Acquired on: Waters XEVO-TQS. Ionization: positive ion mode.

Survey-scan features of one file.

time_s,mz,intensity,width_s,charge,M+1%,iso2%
454,820.290,1.3e8,10,-,-,-
454,820.354,1.3e8,10,-,-,-
454,820.418,1.3e8,10,-,-,-
454,820.482,1.3e8,10,-,-,-
454,820.546,1.3e8,10,-,-,-
454,820.610,1.3e8,8,-,-,-
454,820.674,1.3e8,10,-,-,-
454,820.738,1.3e8,8,-,-,-
454,820.802,1.3e8,8,-,-,-
454,820.930,1.3e8,8,-,-,-
454,820.994,1.3e8,8,-,-,-
454,821.058,1.3e8,10,-,-,-
456,145.016,1.3e8,181,-,-,-
456,145.080,1.3e8,181,-,-,-
456,145.144,1.3e8,181,-,-,-
456,144.888,1.3e8,181,-,-,-
456,144.760,1.3e8,181,-,-,-
456,144.952,1.3e8,181,-,-,-
456,144.696,1.3e8,181,-,-,-
456,145.208,1.3e8,179,-,-,-
458,415.101,1.3e8,10,-,-,-
458,415.165,1.3e8,8,-,-,-
458,415.229,1.3e8,8,-,-,-
458,415.293,1.3e8,8,-,-,-
458,415.037,1.3e8,10,-,-,-
458,414.653,1.3e8,8,-,-,-
458,414.717,1.3e8,8,-,-,-
458,414.781,1.3e8,10,-,-,-
458,414.845,1.3e8,10,-,-,-
458,414.909,1.3e8,10,-,-,-
458,414.973,1.3e8,10,-,-,-
460,347.937,1.3e8,8,-,-,-
460,144.632,1.3e8,179,-,-,-
460,144.568,1.3e8,177,-,-,-
460,144.504,1.3e8,173,-,-,-
460,145.336,1.3e8,175,-,-,-
460,145.272,1.3e8,177,-,-,-
462,146.937,1.3e8,169,-,-,-
462,147.065,1.3e8,169,-,-,-
462,147.130,1.3e8,159,-,-,-
462,326.551,1.3e8,12,-,-,-
462,326.615,1.3e8,12,-,-,-
462,326.679,1.3e8,12,-,-,-
462,326.743,1.3e8,10,-,-,-
462,326.807,1.3e8,10,-,-,-
462,326.871,1.3e8,10,-,-,-
462,326.936,1.3e8,10,-,-,-
462,327.000,1.3e8,10,-,-,-
462,327.064,1.3e8,8,-,-,-
462,327.128,1.3e8,8,-,-,-
462,327.192,1.3e8,8,-,-,-
462,327.256,1.3e8,8,-,-,-
462,327.320,1.3e8,8,-,-,-
462,327.384,1.3e8,8,-,-,-
462,327.448,1.3e8,8,-,-,-
462,327.512,1.3e8,8,-,-,-
462,326.487,1.3e8,12,-,-,-
462,325.719,1.3e8,8,-,-,-
462,325.783,1.3e8,10,-,-,-
462,325.847,1.3e8,10,-,-,-
462,325.911,1.3e8,12,-,-,-
462,325.975,1.3e8,12,-,-,-
462,326.039,1.3e8,12,-,-,-
462,348.449,1.3e8,8,-,-,-
462,348.001,1.3e8,8,-,-,-
462,348.065,1.3e8,8,-,-,-
462,348.193,1.3e8,8,-,-,-
462,348.257,1.3e8,8,-,-,-
462,348.321,1.3e8,8,-,-,-
464,146.617,1.3e8,157,-,-,-
464,146.809,1.3e8,169,-,-,-
464,146.745,1.3e8,159,-,-,-
464,146.681,1.3e8,167,-,-,-
464,147.258,1.3e8,155,-,-,-
464,147.001,1.3e8,171,-,-,-
464,146.873,1.3e8,171,-,-,-
464,147.194,1.3e8,169,-,-,-
464,144.440,1.3e8,155,-,-,-
470,359.654,1.3e8,165,-,-,-
470,361.575,1.3e8,165,-,-,-
470,700.319,1.3e8,8,-,-,-
470,700.255,1.3e8,10,-,-,-
470,654.545,1.3e8,88,-,-,-
470,654.481,1.3e8,92,-,-,-
470,654.418,1.3e8,10,-,-,-
470,700.384,1.3e8,10,-,-,-
470,699.999,1.3e8,8,-,-,-
474,360.358,1.3e8,163,-,-,-
476,359.718,1.3e8,163,-,-,-
478,146.809,1.3e8,169,-,-,-
478,146.745,1.3e8,159,-,-,-
478,146.681,1.3e8,167,-,-,-
478,145.400,1.3e8,159,-,-,-
478,147.258,1.3e8,155,-,-,-
478,146.937,1.3e8,169,-,-,-
478,146.873,1.3e8,171,-,-,-
478,147.001,1.3e8,171,-,-,-
478,147.194,1.3e8,169,-,-,-
478,147.130,1.3e8,159,-,-,-
478,147.065,1.3e8,169,-,-,-
480,146.553,1.3e8,153,-,-,-
484,327.832,1.3e8,8,-,-,-
484,327.896,1.3e8,8,-,-,-
484,327.960,1.3e8,8,-,-,-
484,328.024,1.3e8,8,-,-,-
484,328.088,1.3e8,8,-,-,-
484,328.152,1.3e8,8,-,-,-
484,328.216,1.3e8,8,-,-,-
484,328.280,1.3e8,8,-,-,-
484,328.344,1.3e8,8,-,-,-
484,328.408,1.3e8,8,-,-,-
484,328.472,1.3e8,8,-,-,-
484,328.536,1.3e8,8,-,-,-
484,328.600,1.3e8,8,-,-,-
484,328.664,1.3e8,8,-,-,-
484,328.728,1.3e8,8,-,-,-
488,552.112,1.3e8,8,-,-,-
488,552.304,1.3e8,8,-,-,-
488,360.294,1.3e8,163,-,-,-
488,359.974,1.3e8,163,-,-,-
488,807.166,1.3e8,80,-,-,-
488,806.014,1.3e8,90,-,-,-
488,758.257,1.3e8,90,-,-,-
488,758.321,1.3e8,90,-,-,-
488,758.384,1.3e8,90,-,-,-
488,758.449,1.3e8,90,-,-,-
488,758.577,1.3e8,90,-,-,-
488,758.641,1.3e8,90,-,-,-
488,758.897,1.3e8,86,-,-,-
488,758.961,1.3e8,86,-,-,-
488,759.089,1.3e8,90,-,-,-
488,759.153,1.3e8,71,-,-,-
488,759.217,1.3e8,71,-,-,-
488,758.192,1.3e8,90,-,-,-
488,758.000,1.3e8,86,-,-,-
488,758.128,1.3e8,90,-,-,-
488,758.833,1.3e8,71,-,-,-
490,360.038,1.3e8,163,-,-,-
490,359.782,1.3e8,163,-,-,-
490,361.575,1.3e8,165,-,-,-
490,806.526,1.3e8,88,-,-,-
490,806.654,1.3e8,88,-,-,-
490,806.782,1.3e8,88,-,-,-
490,806.462,1.3e8,90,-,-,-
490,806.078,1.3e8,88,-,-,-
490,806.142,1.3e8,88,-,-,-
490,806.206,1.3e8,90,-,-,-
490,806.270,1.3e8,90,-,-,-
490,806.334,1.3e8,88,-,-,-
490,806.398,1.3e8,90,-,-,-
490,758.513,1.3e8,90,-,-,-
490,758.705,1.3e8,90,-,-,-
490,758.769,1.3e8,90,-,-,-
490,758.064,1.3e8,90,-,-,-
490,145.272,1.3e8,177,-,-,-
492,359.846,1.3e8,163,-,-,-
492,145.336,1.3e8,175,-,-,-
495,146.745,1.3e8,159,-,-,-
495,146.873,1.3e8,171,-,-,-
495,147.001,1.3e8,171,-,-,-
495,358.374,1.3e8,163,-,-,-
495,360.102,1.3e8,163,-,-,-
495,360.166,1.3e8,163,-,-,-
495,359.910,1.3e8,163,-,-,-
495,361.639,1.3e8,163,-,-,-
495,144.568,1.3e8,177,-,-,-
497,146.809,1.3e8,169,-,-,-
497,360.230,1.3e8,163,-,-,-
499,144.504,1.3e8,173,-,-,-
503,146.745,1.3e8,159,-,-,-
503,146.873,1.3e8,171,-,-,-
503,147.065,1.3e8,169,-,-,-
503,832.262,1.3e8,31,-,-,-
503,832.326,1.3e8,31,-,-,-
503,832.390,1.3e8,20,-,-,-
503,832.454,1.3e8,18,-,-,-
503,832.518,1.3e8,16,-,-,-
503,832.582,1.3e8,18,-,-,-
503,832.646,1.3e8,18,-,-,-
503,832.710,1.3e8,14,-,-,-
503,832.198,1.3e8,16,-,-,-
503,832.069,1.3e8,29,-,-,-
503,832.134,1.3e8,31,-,-,-
505,146.617,1.3e8,157,-,-,-
505,146.681,1.3e8,167,-,-,-
505,147.258,1.3e8,155,-,-,-
505,146.937,1.3e8,169,-,-,-
505,147.194,1.3e8,169,-,-,-
505,147.130,1.3e8,159,-,-,-
505,147.001,1.3e8,171,-,-,-
505,359.782,1.3e8,163,-,-,-
505,359.846,1.3e8,163,-,-,-
505,359.910,1.3e8,163,-,-,-
505,359.974,1.3e8,163,-,-,-
505,361.639,1.3e8,163,-,-,-
505,744.236,1.3e8,12,-,-,-
505,744.364,1.3e8,10,-,-,-
505,744.493,1.3e8,10,-,-,-
505,656.338,1.3e8,51,-,-,-
505,656.082,1.3e8,24,-,-,-
505,656.274,1.3e8,35,-,-,-
505,656.210,1.3e8,24,-,-,-
507,656.402,1.3e8,88,-,-,-
507,656.466,1.3e8,90,-,-,-
509,358.374,1.3e8,163,-,-,-
509,360.038,1.3e8,163,-,-,-
509,360.102,1.3e8,163,-,-,-
509,360.166,1.3e8,163,-,-,-
509,360.230,1.3e8,163,-,-,-
509,360.294,1.3e8,163,-,-,-
509,361.703,1.3e8,161,-,-,-
511,145.400,1.3e8,159,-,-,-
513,537.835,1.3e8,8,-,-,-
513,537.259,1.3e8,8,-,-,-
513,537.579,1.3e8,8,-,-,-
513,537.643,1.3e8,8,-,-,-
513,537.707,1.3e8,8,-,-,-
527,593.342,1.3e8,14,-,-,-
527,593.470,1.3e8,10,-,-,-
531,596.095,1.3e8,10,-,-,-
531,358.374,1.3e8,163,-,-,-
531,683.995,1.3e8,18,-,-,-
531,684.059,1.3e8,18,-,-,-
533,146.873,1.3e8,171,-,-,-
533,359.910,1.3e8,163,-,-,-
533,683.546,1.3e8,10,-,-,-
533,683.610,1.3e8,12,-,-,-
533,686.299,1.3e8,12,-,-,-
533,686.363,1.3e8,12,-,-,-
533,686.427,1.3e8,12,-,-,-
533,686.491,1.3e8,12,-,-,-
533,686.555,1.3e8,10,-,-,-
533,686.619,1.3e8,10,-,-,-
533,686.683,1.3e8,10,-,-,-
533,686.747,1.3e8,12,-,-,-
533,686.811,1.3e8,10,-,-,-
533,686.875,1.3e8,10,-,-,-
533,686.939,1.3e8,10,-,-,-
533,687.004,1.3e8,10,-,-,-
533,687.067,1.3e8,10,-,-,-
533,687.131,1.3e8,10,-,-,-
533,687.196,1.3e8,10,-,-,-
533,687.260,1.3e8,8,-,-,-
533,687.324,1.3e8,8,-,-,-
535,147.065,1.3e8,169,-,-,-
535,360.038,1.3e8,163,-,-,-
535,360.102,1.3e8,163,-,-,-
537,146.809,1.3e8,169,-,-,-
537,360.166,1.3e8,163,-,-,-
537,360.294,1.3e8,163,-,-,-
552,146.809,1.3e8,169,-,-,-
552,146.745,1.3e8,159,-,-,-
552,147.001,1.3e8,171,-,-,-
552,146.937,1.3e8,169,-,-,-
552,146.873,1.3e8,171,-,-,-
552,359.974,1.3e8,163,-,-,-
554,806.718,1.3e8,88,-,-,-
554,806.846,1.3e8,12,-,-,-
558,625.160,1.3e8,10,-,-,-
558,625.224,1.3e8,10,-,-,-
558,627.849,1.3e8,16,-,-,-
558,627.913,1.3e8,16,-,-,-
558,627.977,1.3e8,16,-,-,-
558,628.041,1.3e8,16,-,-,-
558,628.105,1.3e8,16,-,-,-
558,628.169,1.3e8,16,-,-,-
558,628.233,1.3e8,16,-,-,-
558,628.297,1.3e8,16,-,-,-
558,628.361,1.3e8,16,-,-,-
558,628.425,1.3e8,16,-,-,-
558,628.489,1.3e8,14,-,-,-
558,628.553,1.3e8,12,-,-,-
558,628.617,1.3e8,12,-,-,-
558,628.681,1.3e8,12,-,-,-
558,625.352,1.3e8,8,-,-,-
558,627.785,1.3e8,16,-,-,-
558,625.416,1.3e8,8,-,-,-
558,625.480,1.3e8,8,-,-,-
558,625.544,1.3e8,8,-,-,-
558,626.825,1.3e8,8,-,-,-
558,626.889,1.3e8,10,-,-,-
558,626.953,1.3e8,14,-,-,-
558,627.017,1.3e8,14,-,-,-
558,627.081,1.3e8,14,-,-,-
558,627.145,1.3e8,16,-,-,-
558,627.209,1.3e8,18,-,-,-
558,627.273,1.3e8,16,-,-,-
558,627.337,1.3e8,16,-,-,-
558,627.401,1.3e8,14,-,-,-
558,627.465,1.3e8,14,-,-,-
558,627.529,1.3e8,16,-,-,-
558,627.593,1.3e8,16,-,-,-
558,627.657,1.3e8,14,-,-,-
558,627.721,1.3e8,14,-,-,-
558,599.552,1.3e8,12,-,-,-
558,603.073,1.3e8,10,-,-,-
558,603.137,1.3e8,10,-,-,-
558,603.201,1.3e8,10,-,-,-
558,603.265,1.3e8,10,-,-,-
558,603.329,1.3e8,10,-,-,-
558,603.393,1.3e8,10,-,-,-
558,603.521,1.3e8,8,-,-,-
558,603.585,1.3e8,10,-,-,-
558,603.649,1.3e8,8,-,-,-
558,603.777,1.3e8,10,-,-,-
558,603.970,1.3e8,10,-,-,-
558,599.488,1.3e8,12,-,-,-
558,599.040,1.3e8,12,-,-,-
558,599.104,1.3e8,12,-,-,-
558,599.168,1.3e8,12,-,-,-
558,599.232,1.3e8,12,-,-,-
558,599.296,1.3e8,12,-,-,-
558,599.424,1.3e8,12,-,-,-
558,628.745,1.3e8,12,-,-,-
558,630.026,1.3e8,6,-,-,-
558,629.962,1.3e8,6,-,-,-
558,629.898,1.3e8,6,-,-,-
558,629.834,1.3e8,6,-,-,-
558,630.346,1.3e8,6,-,-,-
558,630.282,1.3e8,6,-,-,-
558,630.218,1.3e8,6,-,-,-
558,630.154,1.3e8,6,-,-,-
558,630.090,1.3e8,6,-,-,-
558,628.873,1.3e8,12,-,-,-
558,628.937,1.3e8,12,-,-,-
558,629.322,1.3e8,8,-,-,-
558,629.002,1.3e8,12,-,-,-
558,629.066,1.3e8,12,-,-,-
558,628.809,1.3e8,12,-,-,-
558,629.129,1.3e8,14,-,-,-
558,629.194,1.3e8,10,-,-,-
558,629.770,1.3e8,6,-,-,-
558,629.706,1.3e8,8,-,-,-
558,629.642,1.3e8,8,-,-,-
558,629.578,1.3e8,8,-,-,-
558,629.386,1.3e8,8,-,-,-
558,629.514,1.3e8,8,-,-,-
558,629.450,1.3e8,8,-,-,-
560,144.504,1.3e8,173,-,-,-
562,146.617,1.3e8,157,-,-,-
562,146.553,1.3e8,153,-,-,-
562,146.489,1.3e8,118,-,-,-
562,146.809,1.3e8,169,-,-,-
562,146.745,1.3e8,159,-,-,-
562,146.681,1.3e8,167,-,-,-
562,145.465,1.3e8,114,-,-,-
562,145.400,1.3e8,159,-,-,-
562,147.322,1.3e8,122,-,-,-
562,147.258,1.3e8,155,-,-,-
562,147.001,1.3e8,171,-,-,-
562,146.937,1.3e8,169,-,-,-
562,146.873,1.3e8,171,-,-,-
562,147.130,1.3e8,159,-,-,-
562,147.065,1.3e8,169,-,-,-
562,147.194,1.3e8,169,-,-,-
562,145.336,1.3e8,175,-,-,-
562,144.440,1.3e8,155,-,-,-
562,145.272,1.3e8,177,-,-,-
564,146.425,1.3e8,22,-,-,-
564,147.386,1.3e8,112,-,-,-
